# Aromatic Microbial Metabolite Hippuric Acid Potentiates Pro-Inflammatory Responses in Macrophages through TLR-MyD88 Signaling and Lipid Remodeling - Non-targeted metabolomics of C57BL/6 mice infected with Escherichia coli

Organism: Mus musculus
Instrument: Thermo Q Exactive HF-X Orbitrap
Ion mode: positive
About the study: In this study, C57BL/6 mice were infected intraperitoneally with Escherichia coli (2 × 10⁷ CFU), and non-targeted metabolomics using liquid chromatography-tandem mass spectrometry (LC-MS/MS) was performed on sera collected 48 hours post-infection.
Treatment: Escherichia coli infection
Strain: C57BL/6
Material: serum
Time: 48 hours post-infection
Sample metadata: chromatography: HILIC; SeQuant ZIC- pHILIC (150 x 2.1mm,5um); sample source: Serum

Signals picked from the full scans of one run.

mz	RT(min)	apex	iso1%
308.161	7.06	4.5e5	-
217.155	7.06	3.9e5	-
148.097	7.08	3.6e6	7
124.100	7.08	1.7e6	-
313.984	7.08	7.4e5	-
212.120	7.08	5.4e5	-
212.105	7.08	4.2e5	-
130.066	7.08	4.1e5	-
249.062	7.08	3.9e5	-
147.081	7.08	3.1e5	-
212.113	7.08	3.1e5	-
220.183	7.08	2.7e5	-
278.117	7.10	1.7e6	-
155.107	7.10	8.2e5	-
162.076	7.10	8.0e5	-
270.119	7.10	3.9e5	-
207.102	7.10	3.1e5	-
171.150	7.10	2.8e5	-
183.102	7.12	6.8e5	-
95.086	7.12	6.6e5	-
198.077	7.12	5.6e5	-
184.072	7.12	5.2e5	-
235.093	7.12	3.2e5	-
274.076	7.12	2.9e5	-
103.051	7.12	2.9e5	-
236.150	7.14	1.5e6	12
109.102	7.14	1.0e6	-
219.123	7.14	9.3e5	-
201.113	7.14	9.0e5	-
165.091	7.14	5.5e5	-
364.118	7.14	4.6e5	-
212.121	7.14	3.5e5	-
196.097	7.14	3.2e5	-
154.134	7.16	3.6e6	11
137.096	7.16	1.1e6	-
119.086	7.16	8.2e5	-
102.128	7.16	3.6e5	-
114.092	7.18	6.0e6	-
334.186	7.18	2.0e6	25
91.055	7.18	1.9e6	9
244.112	7.18	1.5e6	-
213.095	7.18	1.1e6	-
336.202	7.18	5.7e5	-
126.055	7.18	5.6e5	-
196.064	7.18	4.9e5	-
133.086	7.18	3.4e5	-
367.144	7.18	3.1e5	-
53.024	7.20	1.7e6	-
133.058	7.20	1.6e6	-
176.129	7.20	1.5e6	-
95.061	7.20	9.5e5	-
143.082	7.20	9.0e5	-
717.062	7.20	5.8e5	-
141.048	7.20	3.6e5	-
199.121	7.20	3.2e5	-
147.048	7.21	3.3e6	-
53.023	7.21	2.1e6	-
73.084	7.21	1.5e6	-
276.127	7.21	1.2e6	-
162.051	7.21	5.4e5	-
116.035	7.21	3.6e5	-
153.076	7.21	3.4e5	-
180.069	7.21	2.7e5	-
162.113	7.21	2.7e5	-
84.081	7.23	2.5e6	-
235.166	7.23	1.7e6	-
265.115	7.23	1.6e6	-
155.043	7.23	1.6e6	-
212.090	7.23	1.5e6	-
140.069	7.23	1.1e6	-
356.219	7.23	6.4e5	-
98.024	7.23	3.5e5	-
93.070	7.23	3.4e5	-
241.180	7.23	3.2e5	-
215.103	7.23	2.9e5	-
345.093	7.25	2.0e6	-
134.058	7.25	1.7e6	-
711.071	7.25	1.1e6	-
118.094	7.25	1.0e6	-
329.175	7.25	8.2e5	-
118.096	7.25	8.0e5	-
236.125	7.25	7.8e5	-
256.154	7.25	6.9e5	-
709.074	7.25	6.1e5	-
212.114	7.25	4.0e5	-
55.055	7.25	3.8e5	-
211.039	7.25	3.3e5	-
285.048	7.25	3.3e5	-
262.140	7.25	3.3e5	-
719.059	7.25	3.0e5	-
147.048	7.27	4.8e6	9
77.091	7.27	2.6e6	-
160.097	7.27	1.9e6	-
118.090	7.27	1.6e6	-
713.068	7.27	1.5e6	-
119.084	7.27	1.3e6	-
715.065	7.27	1.2e6	-
159.113	7.27	1.2e6	-
113.035	7.27	1.1e6	-
123.097	7.27	1.1e6	-
